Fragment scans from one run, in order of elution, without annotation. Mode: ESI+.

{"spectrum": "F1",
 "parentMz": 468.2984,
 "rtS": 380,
 "mass_to_charge": [83.0832, 85.0990, 89.0602, 133.0827, 139.0531, 144.0780, 185.0734, 188.1075, 233.0724, 251.0809, 265.1694, 374.7151, 443.2758, 445.0909, 445.1517, 457.8103, 465.2903, 465.3830, 465.4160, 465.7924, 466.4162, 468.2986],
 "h": [2, 2, 3, 5, 3, 3, 3, 3, 4, 3, 3, 2, 4, 2, 2, 2, 13, 5, 4, 7, 4, 100]}

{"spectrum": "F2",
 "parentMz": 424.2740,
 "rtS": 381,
 "mass_to_charge": [85.0969, 89.0615, 97.1030, 113.1304, 133.0857, 143.0851, 155.0959, 171.0774, 175.0637, 177.1093, 199.1418, 235.1017, 236.9920, 237.0326, 292.9925, 363.2554, 371.2106, 414.3038, 421.7602, 422.2733, 422.7701, 424.2729],
 "h": [3, 4, 2, 2, 5, 4, 4, 4, 2, 3, 3, 2, 2, 2, 3, 2, 3, 2, 5, 3, 3, 100]}

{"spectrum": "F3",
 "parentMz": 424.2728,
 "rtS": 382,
 "mass_to_charge": [85.1027, 87.0451, 89.0570, 102.0684, 133.0875, 144.0732, 155.0987, 163.0274, 171.0314, 186.1212, 188.1051, 189.0398, 207.0490, 251.0793, 310.3160, 331.2167, 334.8491, 413.2682, 421.7604, 421.8597, 422.2651, 424.2716],
 "h": [3, 2, 3, 3, 7, 3, 2, 2, 3, 3, 3, 2, 4, 3, 2, 2, 2, 2, 9, 2, 2, 100]}

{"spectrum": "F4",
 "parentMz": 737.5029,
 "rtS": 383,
 "mass_to_charge": [133.0838, 737.5026],
 "h": [1, 100]}

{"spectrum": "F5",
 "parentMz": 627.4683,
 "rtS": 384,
 "mass_to_charge": [85.0999, 89.0596, 99.1185, 117.0920, 127.1443, 133.0841, 134.0894, 177.1120, 213.2190, 221.1387, 257.2505, 265.1560, 283.1772, 301.2739, 302.2800, 327.1943, 459.2719, 583.4492, 618.4074, 624.0295, 625.0323, 627.4600],
 "h": [14, 73, 18, 8, 10, 100, 10, 91, 11, 19, 28, 9, 8, 31, 11, 12, 15, 8, 10, 47, 8, 86]}

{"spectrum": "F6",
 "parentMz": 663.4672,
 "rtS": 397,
 "mass_to_charge": [663.3445, 663.4664, 663.5768],
 "h": [1, 100, 1]}

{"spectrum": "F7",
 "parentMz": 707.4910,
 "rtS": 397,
 "mass_to_charge": [707.4913],
 "h": [100]}

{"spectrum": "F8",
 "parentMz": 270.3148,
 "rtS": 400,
 "mass_to_charge": [85.1007, 159.0818, 185.1310, 203.0136, 225.2251, 253.1391, 270.3171],
 "h": [14, 3, 3, 3, 5, 3, 100]}

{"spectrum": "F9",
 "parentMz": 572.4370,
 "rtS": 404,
 "mass_to_charge": [89.0613, 191.1265, 207.0093, 239.1999, 286.0403, 301.6949, 343.0432, 384.7303, 388.2847, 388.7915, 389.2815, 389.7968, 391.2894, 392.3047, 397.2940, 425.2687, 498.2806, 553.4309, 570.3806, 570.4500, 570.8682, 572.4356],
 "h": [6, 7, 6, 6, 6, 6, 6, 6, 100, 48, 17, 10, 11, 8, 11, 9, 6, 25, 8, 27, 13, 53]}

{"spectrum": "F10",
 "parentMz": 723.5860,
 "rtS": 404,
 "mass_to_charge": [353.3586, 355.2812, 356.2867, 357.2865, 391.2977, 721.5060],
 "h": [7, 100, 13, 5, 11, 7]}

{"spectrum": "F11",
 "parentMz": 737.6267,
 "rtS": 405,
 "mass_to_charge": [114.0624, 131.0825, 132.0874, 147.0972, 296.1901, 312.2341, 369.1843, 369.2230, 369.3102, 370.3142, 371.2797, 389.1083, 391.2882, 392.3051, 407.2523, 408.2663, 444.2424, 461.3137, 507.2982, 735.4765],
 "h": [12, 93, 6, 5, 7, 4, 4, 4, 100, 26, 4, 6, 19, 11, 5, 5, 5, 5, 4, 35]}

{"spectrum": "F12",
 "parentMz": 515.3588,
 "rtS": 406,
 "mass_to_charge": [113.0643, 159.9519, 164.1154, 191.0641, 215.2228, 227.9186, 233.1149, 255.2384, 259.1983, 291.1215, 300.1470, 301.2053, 368.2508, 391.2941, 425.2678, 453.0539, 453.1149, 457.2122, 474.1601, 513.3453, 513.4398, 515.3535],
 "h": [4, 6, 5, 5, 5, 5, 4, 5, 5, 4, 5, 5, 5, 9, 11, 5, 4, 5, 6, 6, 8, 100]}

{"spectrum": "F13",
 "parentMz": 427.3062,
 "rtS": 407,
 "mass_to_charge": [121.1040, 151.0080, 185.0093, 201.1618, 223.0227, 310.3109, 312.3231, 315.1206, 340.1298, 360.1102, 368.2177, 370.2964, 373.2660, 385.1614, 395.2125, 399.0595, 399.7569, 412.1021, 425.2816, 427.3069],
 "h": [7, 4, 3, 4, 7, 9, 5, 4, 5, 5, 7, 5, 3, 6, 3, 3, 4, 4, 3, 100]}

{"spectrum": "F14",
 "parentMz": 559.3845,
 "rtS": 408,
 "mass_to_charge": [99.0793, 128.9177, 135.1147, 192.1133, 219.0175, 241.2077, 290.1421, 297.2095, 318.1234, 345.1171, 392.2939, 422.8996, 475.1266, 522.5629, 534.3519, 541.4083, 551.8035, 553.3168, 555.8341, 555.8803, 557.2472, 559.3842],
 "h": [9, 7, 8, 9, 8, 10, 6, 6, 6, 6, 6, 6, 7, 10, 6, 8, 6, 7, 12, 7, 6, 100]}

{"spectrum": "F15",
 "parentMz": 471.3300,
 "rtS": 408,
 "mass_to_charge": [143.0488, 144.0761, 145.0754, 217.1218, 233.0402, 239.0423, 251.0483, 251.0790, 307.1042, 350.9131, 363.1674, 374.2120, 387.1708, 391.3018, 395.3371, 399.1394, 399.2537, 419.2383, 439.2335, 446.9500, 469.3626, 471.3317],
 "h": [3, 4, 2, 2, 2, 2, 3, 2, 5, 2, 7, 3, 2, 2, 2, 3, 3, 2, 2, 2, 3, 100]}

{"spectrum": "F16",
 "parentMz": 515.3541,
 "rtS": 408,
 "mass_to_charge": [85.1004, 90.0664, 130.1017, 151.0748, 159.1165, 235.0223, 242.9367, 243.2011, 251.0885, 257.2534, 258.1838, 335.3251, 360.2526, 369.3099, 391.2972, 477.3287, 497.6751, 512.1613, 512.4391, 513.3245, 515.3588],
 "h": [5, 4, 4, 6, 4, 4, 6, 5, 4, 5, 4, 4, 4, 4, 5, 4, 7, 4, 7, 4, 100]}

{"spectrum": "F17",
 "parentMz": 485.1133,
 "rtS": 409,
 "mass_to_charge": [99.1197, 139.0733, 141.1623, 143.0742, 179.1268, 183.2108, 258.9513, 286.9928, 311.3116, 352.2903, 377.2077, 422.4962, 445.1936, 449.1271, 459.7812, 466.3889, 482.3029, 482.8175, 483.3310, 483.3896, 483.4256, 485.1119],
 "h": [12, 10, 14, 10, 16, 11, 10, 13, 15, 10, 10, 11, 10, 10, 11, 12, 36, 37, 18, 10, 11, 100]}

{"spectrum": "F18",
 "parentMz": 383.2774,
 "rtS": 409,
 "mass_to_charge": [113.0726, 129.0651, 145.0482, 273.0667, 313.2115, 364.2840, 381.1853, 383.2756],
 "h": [11, 5, 4, 4, 5, 6, 6, 100]}

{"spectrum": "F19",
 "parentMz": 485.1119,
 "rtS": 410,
 "mass_to_charge": [113.9623, 161.1131, 167.0548, 169.0828, 183.0624, 195.1234, 197.0530, 221.1438, 277.0863, 316.2995, 380.8482, 389.3216, 413.7425, 432.0164, 465.3739, 469.3179, 482.3169, 482.4122, 482.8073, 483.3233, 483.3526, 485.1161],
 "h": [18, 14, 17, 22, 18, 29, 19, 18, 16, 14, 19, 14, 19, 18, 15, 22, 62, 18, 23, 33, 27, 100]}

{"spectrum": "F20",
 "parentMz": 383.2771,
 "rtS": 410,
 "mass_to_charge": [96.9214, 113.0702, 153.1241, 154.9976, 208.9632, 245.2244, 256.1275, 296.9496, 323.2475, 325.0224, 334.2122, 367.3108, 381.3334, 383.2773],
 "h": [7, 7, 6, 6, 7, 5, 8, 6, 8, 10, 6, 8, 9, 100]}

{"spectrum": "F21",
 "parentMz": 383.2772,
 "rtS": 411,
 "mass_to_charge": [113.0635, 135.1157, 161.0196, 163.1233, 201.0647, 225.1101, 236.0891, 236.9875, 281.2470, 283.2878, 311.1916, 335.0428, 345.2318, 348.6571, 351.0051, 353.3737, 381.1071, 381.3412, 383.2793],
 "h": [8, 10, 10, 9, 6, 7, 6, 8, 12, 10, 7, 9, 6, 7, 9, 9, 7, 6, 100]}

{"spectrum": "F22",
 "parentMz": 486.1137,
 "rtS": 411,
 "mass_to_charge": [89.0584, 153.0779, 200.1183, 200.9517, 203.0780, 237.9787, 283.2228, 287.0148, 306.8944, 309.1646, 373.2307, 384.2857, 446.3505, 447.0947, 459.1709, 467.0107, 482.8237, 483.3271, 486.1088],
 "h": [23, 33, 39, 25, 31, 31, 24, 28, 25, 23, 21, 25, 27, 24, 25, 31, 28, 51, 100]}

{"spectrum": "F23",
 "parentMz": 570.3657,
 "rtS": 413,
 "mass_to_charge": [122.0640, 133.0825, 158.0902, 174.9999, 178.0730, 210.1209, 221.1223, 232.1302, 247.0387, 282.2803, 309.1795, 427.3512, 430.9846, 520.3395, 525.2943, 559.8685, 562.5396, 566.6815, 567.8473, 567.9011, 568.3897, 570.3684],
 "h": [7, 6, 5, 5, 6, 9, 6, 5, 6, 8, 6, 6, 5, 5, 6, 7, 6, 7, 6, 5, 6, 100]}

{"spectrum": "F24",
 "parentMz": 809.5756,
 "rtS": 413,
 "mass_to_charge": [80.9512, 169.0869, 181.0364, 267.1744, 286.8899, 292.1172, 295.0205, 441.2220, 442.2655, 479.3594, 504.3262, 525.2303, 545.2828, 546.7924, 556.8522, 633.4286, 678.4389, 771.7630, 789.4529, 804.3602, 807.9114, 807.9960],
 "h": [100, 51, 74, 54, 44, 51, 59, 49, 64, 69, 51, 77, 72, 69, 62, 51, 46, 49, 46, 46, 46, 54]}

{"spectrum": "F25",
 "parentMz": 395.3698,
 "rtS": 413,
 "mass_to_charge": [82.0732, 123.1173, 132.0965, 135.1181, 137.1332, 145.0888, 147.1171, 149.1311, 157.0743, 157.0971, 159.1127, 173.1362, 177.0068, 179.1756, 199.1442, 221.2268, 255.1722, 255.2099, 310.3100, 317.0679, 393.0618, 395.3663],
 "h": [5, 11, 8, 12, 6, 6, 14, 6, 6, 9, 9, 7, 7, 10, 5, 5, 7, 6, 9, 6, 7, 100]}

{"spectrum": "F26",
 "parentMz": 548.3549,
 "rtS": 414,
 "mass_to_charge": [102.0699, 113.0728, 123.0378, 180.0709, 188.1019, 188.1313, 210.1341, 228.0953, 287.1568, 332.1854, 356.1261, 373.2661, 393.3395, 400.0021, 527.4959, 545.3702, 545.4039, 545.8762, 546.2906, 546.3773, 546.4109, 548.3539],
 "h": [18, 6, 6, 10, 8, 6, 7, 6, 6, 7, 6, 10, 15, 6, 9, 28, 34, 6, 6, 22, 24, 100]}

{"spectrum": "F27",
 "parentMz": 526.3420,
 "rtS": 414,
 "mass_to_charge": [89.0582, 123.0382, 134.0889, 135.1245, 173.0657, 177.1126, 195.1044, 210.1125, 214.0712, 247.1300, 310.3096, 319.0295, 352.2477, 356.1919, 368.2665, 431.3262, 504.7881, 516.2426, 516.8431, 521.9762, 523.3185, 526.3419],
 "h": [9, 8, 5, 6, 5, 5, 6, 7, 6, 6, 7, 5, 6, 6, 5, 5, 5, 6, 10, 7, 8, 100]}

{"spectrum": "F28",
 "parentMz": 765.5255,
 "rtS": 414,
 "mass_to_charge": [136.9978, 139.0074, 236.8790, 238.9613, 248.0339, 327.9423, 350.3295, 379.3103, 383.0189, 394.0197, 421.3105, 437.2047, 442.2681, 483.3276, 568.3283, 689.0289, 708.9845, 721.4895, 736.4779, 763.4440, 765.5344],
 "h": [4, 5, 5, 4, 8, 4, 5, 5, 4, 4, 3, 4, 5, 7, 4, 3, 5, 4, 4, 4, 100]}

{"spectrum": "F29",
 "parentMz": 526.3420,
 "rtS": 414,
 "mass_to_charge": [83.0792, 89.0631, 102.0660, 131.0842, 139.1104, 166.0884, 177.1098, 182.1563, 261.1316, 273.0918, 276.1580, 305.2463, 308.2309, 310.3133, 339.2855, 354.3408, 371.3621, 397.7368, 514.1141, 523.3351, 524.3746, 526.3417],
 "h": [3, 6, 4, 3, 3, 4, 4, 5, 3, 4, 3, 4, 5, 5, 4, 4, 4, 4, 4, 4, 6, 100]}

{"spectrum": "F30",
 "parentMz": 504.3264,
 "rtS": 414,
 "mass_to_charge": [89.0632, 142.0797, 155.0976, 164.1129, 210.1150, 230.9465, 247.0974, 259.2109, 287.0486, 308.8413, 359.1203, 362.2115, 405.2693, 431.9199, 454.9678, 467.0664, 493.3434, 501.3344, 501.3750, 502.3193, 502.3576, 504.3294],
 "h": [8, 5, 4, 5, 4, 5, 4, 5, 4, 5, 4, 5, 5, 4, 5, 4, 7, 6, 7, 5, 4, 100]}

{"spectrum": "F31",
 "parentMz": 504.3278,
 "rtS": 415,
 "mass_to_charge": [89.0606, 133.0844, 139.1217, 142.0909, 144.0768, 177.1118, 207.0494, 210.1152, 254.1373, 268.1707, 286.2178, 397.2907, 413.1377, 418.3495, 465.4415, 501.3080, 501.3652, 501.4168, 501.8277, 502.3629, 502.4411, 504.3289],
 "h": [3, 4, 2, 4, 3, 3, 2, 2, 4, 2, 2, 2, 3, 3, 2, 2, 4, 2, 4, 5, 2, 100]}

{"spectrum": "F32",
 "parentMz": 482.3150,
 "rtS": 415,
 "mass_to_charge": [83.0896, 89.0574, 113.0710, 133.0895, 144.0790, 148.1213, 206.9692, 210.1192, 309.2085, 317.0075, 331.9603, 351.1152, 375.1876, 376.8101, 421.3434, 424.2738, 428.1686, 441.8283, 479.3016, 479.3432, 479.8070, 482.3155],
 "h": [4, 6, 3, 9, 4, 3, 4, 4, 3, 3, 3, 3, 3, 3, 3, 3, 4, 3, 3, 4, 6, 100]}

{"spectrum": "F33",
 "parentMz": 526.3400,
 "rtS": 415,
 "mass_to_charge": [80.0495, 88.0385, 89.0590, 119.0806, 124.0825, 133.0833, 177.1088, 210.1123, 232.1232, 276.1490, 283.2529, 286.2013, 299.2605, 308.2557, 361.7669, 366.0976, 433.1876, 479.0475, 523.3242, 524.3585, 524.4349, 526.3406],
 "h": [8, 8, 11, 10, 7, 6, 16, 7, 10, 10, 8, 8, 9, 7, 12, 7, 9, 7, 8, 7, 11, 100]}

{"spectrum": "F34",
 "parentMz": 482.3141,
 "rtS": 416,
 "mass_to_charge": [85.0974, 89.0536, 95.0856, 97.1058, 102.0694, 113.0723, 127.1454, 133.0873, 155.0997, 177.1073, 188.1113, 349.1872, 366.7115, 373.2175, 396.3592, 423.0071, 443.3513, 453.2872, 460.9590, 471.3190, 479.8061, 482.3139],
 "h": [2, 2, 4, 2, 3, 3, 2, 4, 4, 3, 3, 2, 2, 3, 2, 2, 2, 2, 2, 3, 3, 100]}

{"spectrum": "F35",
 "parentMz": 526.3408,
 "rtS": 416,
 "mass_to_charge": [89.0518, 95.0824, 133.0873, 232.1320, 277.1595, 288.9871, 330.0317, 340.0280, 341.2983, 350.2484, 360.9721, 395.7429, 405.2863, 407.2707, 422.2756, 453.2525, 476.0103, 482.9435, 523.2670, 523.3337, 524.3671, 526.3398],
 "h": [4, 5, 6, 8, 9, 5, 5, 5, 5, 6, 5, 6, 6, 5, 6, 6, 5, 5, 8, 14, 5, 100]}

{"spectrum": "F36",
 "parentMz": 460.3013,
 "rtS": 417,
 "mass_to_charge": [89.0585, 90.0642, 133.0865, 146.0941, 161.1235, 166.0936, 175.0947, 177.1096, 179.1160, 189.1100, 221.1512, 222.1491, 232.1409, 244.8979, 325.2110, 403.3315, 435.2792, 443.3383, 449.3079, 457.3142, 458.3244, 460.3012],
 "h": [1, 1, 3, 2, 2, 3, 1, 3, 1, 2, 1, 1, 2, 1, 1, 1, 1, 1, 2, 3, 2, 100]}

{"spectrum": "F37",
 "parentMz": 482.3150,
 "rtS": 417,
 "mass_to_charge": [85.1095, 89.0606, 166.0927, 177.1164, 201.1249, 210.1214, 217.1188, 232.1293, 254.1440, 316.8511, 326.3032, 371.2317, 391.3175, 396.3623, 421.3430, 436.2544, 442.9949, 465.3763, 472.3293, 479.8257, 480.3178, 482.3139],
 "h": [2, 4, 3, 3, 2, 2, 4, 2, 2, 2, 2, 3, 2, 3, 3, 2, 2, 2, 3, 4, 4, 100]}

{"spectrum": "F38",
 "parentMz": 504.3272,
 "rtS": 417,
 "mass_to_charge": [124.0802, 141.1554, 164.9922, 177.1136, 221.1386, 223.0494, 263.1458, 290.9857, 330.7435, 373.2159, 377.2100, 395.2346, 465.2776, 465.3340, 490.3506, 493.3292, 501.3312, 501.3772, 501.7935, 502.1891, 502.3640, 504.3295],
 "h": [6, 5, 4, 5, 4, 4, 5, 4, 3, 4, 5, 3, 3, 3, 4, 4, 13, 22, 4, 3, 12, 100]}

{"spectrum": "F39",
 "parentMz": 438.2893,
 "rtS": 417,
 "mass_to_charge": [89.0545, 99.1156, 127.1505, 132.9558, 133.0876, 144.0768, 147.0440, 159.1150, 164.1085, 168.1105, 177.1109, 185.0418, 199.1274, 257.1576, 265.1603, 283.1331, 324.2472, 329.1848, 347.1931, 435.7836, 436.3438, 438.2883],
 "h": [4, 4, 3, 4, 6, 4, 5, 7, 3, 3, 5, 3, 3, 4, 4, 4, 3, 3, 3, 17, 4, 100]}

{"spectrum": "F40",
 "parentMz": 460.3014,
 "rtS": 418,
 "mass_to_charge": [88.9781, 89.0582, 102.0686, 164.1029, 166.0856, 169.1026, 177.1134, 191.0423, 210.1086, 216.8682, 254.1493, 308.2315, 351.2058, 413.0534, 449.3259, 457.3008, 457.3579, 457.7833, 457.8108, 458.2759, 458.3519, 460.3022],
 "h": [2, 7, 4, 2, 3, 2, 2, 2, 2, 2, 2, 2, 5, 2, 2, 6, 2, 2, 2, 2, 3, 100]}

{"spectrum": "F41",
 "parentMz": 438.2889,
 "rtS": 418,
 "mass_to_charge": [85.0992, 113.0625, 133.0854, 155.1031, 158.9624, 177.1181, 198.2472, 199.1259, 208.1296, 219.1634, 243.2002, 312.0880, 371.2302, 403.2756, 420.3238, 435.2885, 435.3970, 435.7836, 436.2326, 436.2871, 436.3902, 438.2892],
 "h": [2, 2, 10, 3, 3, 2, 2, 2, 2, 2, 2, 2, 2, 2, 3, 2, 2, 6, 2, 2, 2, 100]}

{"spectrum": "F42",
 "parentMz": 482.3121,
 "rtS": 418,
 "mass_to_charge": [133.0803, 142.0939, 142.1681, 177.1132, 188.1166, 199.1276, 210.1062, 218.0705, 226.0434, 241.2565, 277.1062, 289.2079, 421.3457, 426.9631, 457.9857, 472.3146, 479.3429, 479.7440, 479.8106, 480.2546, 480.3133, 482.3159],
 "h": [4, 3, 3, 10, 4, 4, 3, 3, 3, 4, 3, 3, 3, 3, 3, 3, 3, 3, 3, 3, 4, 100]}

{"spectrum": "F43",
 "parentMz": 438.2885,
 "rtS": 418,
 "mass_to_charge": [83.0814, 85.1044, 89.0577, 133.0837, 140.0633, 155.0981, 177.1108, 186.1175, 188.1021, 189.0503, 210.1140, 286.2591, 309.2062, 327.2086, 329.1862, 336.8450, 373.3125, 387.2434, 435.2869, 435.7961, 436.3574, 438.2888],
 "h": [1, 1, 4, 2, 1, 2, 3, 1, 1, 2, 1, 1, 2, 1, 1, 2, 2, 2, 1, 1, 2, 100]}

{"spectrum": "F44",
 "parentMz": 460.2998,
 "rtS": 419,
 "mass_to_charge": [89.0568, 111.0802, 125.0807, 133.0839, 166.0958, 178.1177, 205.0105, 221.0741, 239.1811, 251.0838, 277.0912, 325.9536, 365.2197, 385.2563, 427.8023, 431.9662, 449.3186, 457.3456, 457.7908, 458.3169, 458.3582, 460.3026],
 "h": [3, 6, 3, 9, 4, 4, 3, 3, 4, 3, 4, 3, 3, 3, 4, 5, 3, 7, 3, 4, 7, 100]}

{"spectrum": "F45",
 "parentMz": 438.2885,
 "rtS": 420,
 "mass_to_charge": [89.0576, 124.0916, 133.0851, 177.1111, 179.0495, 201.8624, 233.0569, 273.1370, 296.6931, 330.9943, 349.2175, 377.2965, 435.3565, 435.7795, 436.1134, 436.3517, 438.2888],
 "h": [3, 6, 6, 5, 5, 2, 2, 2, 5, 2, 2, 3, 13, 7, 2, 9, 100]}

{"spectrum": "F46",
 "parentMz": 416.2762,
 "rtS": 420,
 "mass_to_charge": [89.0574, 101.0581, 102.0639, 107.0812, 116.9337, 133.0838, 177.1107, 179.1287, 221.1307, 221.1583, 265.1666, 311.3117, 314.2099, 331.2116, 353.3591, 355.2207, 374.2371, 396.3710, 411.5070, 413.7474, 414.2635, 416.2735],
 "h": [5, 5, 6, 6, 5, 8, 9, 5, 6, 7, 5, 12, 5, 5, 5, 5, 5, 5, 5, 5, 6, 100]}

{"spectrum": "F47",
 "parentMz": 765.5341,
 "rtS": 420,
 "mass_to_charge": [435.3564, 765.5339],
 "h": [1, 100]}

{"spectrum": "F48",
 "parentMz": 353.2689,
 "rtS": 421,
 "mass_to_charge": [83.0712, 113.0797, 197.1572, 256.2626, 293.1816, 313.2849, 314.2808, 330.1973, 331.3083, 331.6719, 332.2948, 338.3443, 351.2191, 353.2649],
 "h": [10, 7, 8, 6, 8, 11, 5, 8, 11, 6, 6, 8, 15, 100]}

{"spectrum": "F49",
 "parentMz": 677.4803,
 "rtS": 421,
 "mass_to_charge": [516.2761, 677.4817],
 "h": [1, 100]}

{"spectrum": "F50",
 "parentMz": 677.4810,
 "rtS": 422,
 "mass_to_charge": [677.4813],
 "h": [100]}

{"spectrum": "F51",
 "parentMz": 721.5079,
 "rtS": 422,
 "mass_to_charge": [721.3530, 721.5080],
 "h": [1, 100]}

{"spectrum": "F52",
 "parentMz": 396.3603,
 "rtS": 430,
 "mass_to_charge": [113.0709, 129.0643, 130.0984, 310.3078, 311.3197, 396.3602],
 "h": [96, 4, 68, 8, 4, 100]}

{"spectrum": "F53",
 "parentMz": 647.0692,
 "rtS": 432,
 "mass_to_charge": [102.0669, 133.0824, 134.0800, 171.0116, 298.1735, 331.2177, 369.2914, 372.1742, 410.2946, 418.3335, 437.2652, 471.3809, 472.3497, 485.3485, 515.2871, 536.3272, 643.6008, 643.7396, 644.0168, 645.0807, 645.4407, 647.0712],
 "h": [15, 17, 12, 12, 13, 16, 14, 12, 15, 19, 19, 17, 12, 15, 17, 12, 19, 13, 66, 31, 28, 100]}

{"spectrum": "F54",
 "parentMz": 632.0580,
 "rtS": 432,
 "mass_to_charge": [133.0851, 151.0149, 161.1226, 164.1102, 207.0558, 221.1351, 283.0314, 295.6882, 344.2487, 347.1886, 353.1988, 395.3817, 566.0341, 567.2750, 568.0657, 613.3809, 623.6940, 628.1956, 629.4178, 629.4705, 630.3915, 632.0627],
 "h": [14, 15, 18, 15, 13, 13, 13, 17, 14, 15, 17, 12, 13, 13, 14, 12, 14, 15, 13, 15, 21, 100]}

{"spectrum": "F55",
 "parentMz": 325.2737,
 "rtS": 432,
 "mass_to_charge": [86.0963, 98.9830, 137.0504, 267.1027, 308.3073, 325.2719],
 "h": [5, 5, 5, 5, 4, 100]}

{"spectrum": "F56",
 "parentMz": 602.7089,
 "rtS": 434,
 "mass_to_charge": [89.0573, 97.0946, 102.0656, 144.0755, 155.0987, 157.0846, 221.1368, 221.2049, 223.1593, 276.1530, 287.1783, 300.6837, 344.2680, 366.2798, 367.8759, 388.7811, 545.8815, 557.9943, 579.5813, 596.0138, 601.0501, 602.7084],
 "h": [7, 10, 7, 7, 7, 10, 17, 7, 8, 10, 12, 12, 12, 14, 10, 9, 9, 8, 9, 11, 11, 100]}

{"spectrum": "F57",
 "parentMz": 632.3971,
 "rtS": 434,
 "mass_to_charge": [87.0421, 95.0497, 160.0408, 171.0140, 185.1325, 206.7603, 225.2543, 234.9830, 324.1860, 333.1656, 342.9282, 346.9876, 356.9551, 427.1849, 447.3195, 451.3614, 507.2733, 573.4626, 594.7537, 628.9114, 629.4382, 632.3916],
 "h": [9, 12, 14, 7, 7, 10, 10, 12, 12, 7, 12, 7, 9, 7, 8, 16, 8, 11, 12, 7, 16, 100]}

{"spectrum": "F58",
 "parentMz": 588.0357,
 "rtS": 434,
 "mass_to_charge": [89.0563, 101.0581, 133.0879, 144.0789, 177.1152, 188.0990, 232.1315, 254.1414, 300.0012, 300.2181, 313.3109, 344.7637, 471.0057, 571.9940, 580.7119, 581.0535, 584.8749, 585.3876, 586.0554, 586.3743, 586.4507, 588.0312],
 "h": [4, 3, 6, 7, 5, 14, 7, 4, 4, 4, 4, 4, 4, 4, 4, 9, 12, 6, 4, 19, 4, 100]}

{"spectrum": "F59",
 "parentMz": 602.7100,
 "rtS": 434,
 "mass_to_charge": [87.0454, 133.0853, 147.1155, 166.0892, 177.1115, 183.0578, 188.0968, 189.1075, 195.1149, 216.1008, 217.0775, 219.1162, 232.1318, 260.9122, 325.3099, 438.0696, 466.2542, 477.8281, 531.6592, 541.0396, 589.1241, 602.7049],
 "h": [6, 12, 7, 6, 10, 6, 19, 9, 8, 7, 6, 7, 8, 5, 6, 5, 7, 6, 6, 7, 5, 100]}

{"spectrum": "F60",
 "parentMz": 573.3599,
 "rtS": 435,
 "mass_to_charge": [87.0388, 93.0699, 133.0841, 137.0606, 166.0903, 175.0977, 243.1474, 247.9403, 287.1687, 301.8453, 310.1437, 344.2544, 358.3488, 366.7730, 374.1175, 377.2066, 435.8483, 546.0863, 566.3556, 571.3496, 571.7011, 573.3529],
 "h": [3, 3, 9, 5, 9, 4, 4, 3, 6, 4, 4, 5, 4, 6, 3, 3, 4, 4, 5, 15, 4, 100]}

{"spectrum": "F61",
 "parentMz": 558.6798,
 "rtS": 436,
 "mass_to_charge": [83.0903, 89.0574, 122.0827, 133.0858, 155.1002, 166.0897, 251.0116, 278.2304, 283.1794, 301.8490, 309.1820, 322.2522, 366.2655, 399.2679, 410.2892, 530.5423, 551.1766, 555.3909, 556.4772, 557.0154, 558.6791],
 "h": [2, 3, 3, 10, 3, 6, 2, 3, 2, 4, 3, 3, 3, 3, 3, 3, 3, 3, 2, 7, 100]}

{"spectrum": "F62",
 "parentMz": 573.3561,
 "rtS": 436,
 "mass_to_charge": [89.0603, 119.0088, 124.0854, 144.0760, 146.0930, 180.1069, 188.1089, 243.1624, 333.2004, 435.2720, 489.2652, 492.7471, 531.0504, 552.8727, 558.6735, 560.3181, 570.4195, 571.0139, 571.3327, 571.7039, 571.7553, 573.3573],
 "h": [11, 4, 4, 11, 4, 4, 7, 4, 6, 4, 4, 4, 4, 6, 4, 5, 4, 5, 4, 9, 5, 100]}

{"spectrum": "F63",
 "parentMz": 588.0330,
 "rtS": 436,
 "mass_to_charge": [80.0509, 111.1207, 177.1096, 177.1330, 178.1176, 199.1245, 255.1432, 323.8447, 359.2570, 375.7695, 401.3007, 440.2531, 457.3112, 458.2807, 501.1864, 524.0108, 542.1670, 559.0108, 585.3810, 585.4506, 586.3744, 588.0331],
 "h": [12, 11, 11, 12, 12, 13, 10, 12, 11, 10, 14, 11, 15, 13, 10, 12, 10, 12, 18, 12, 14, 100]}
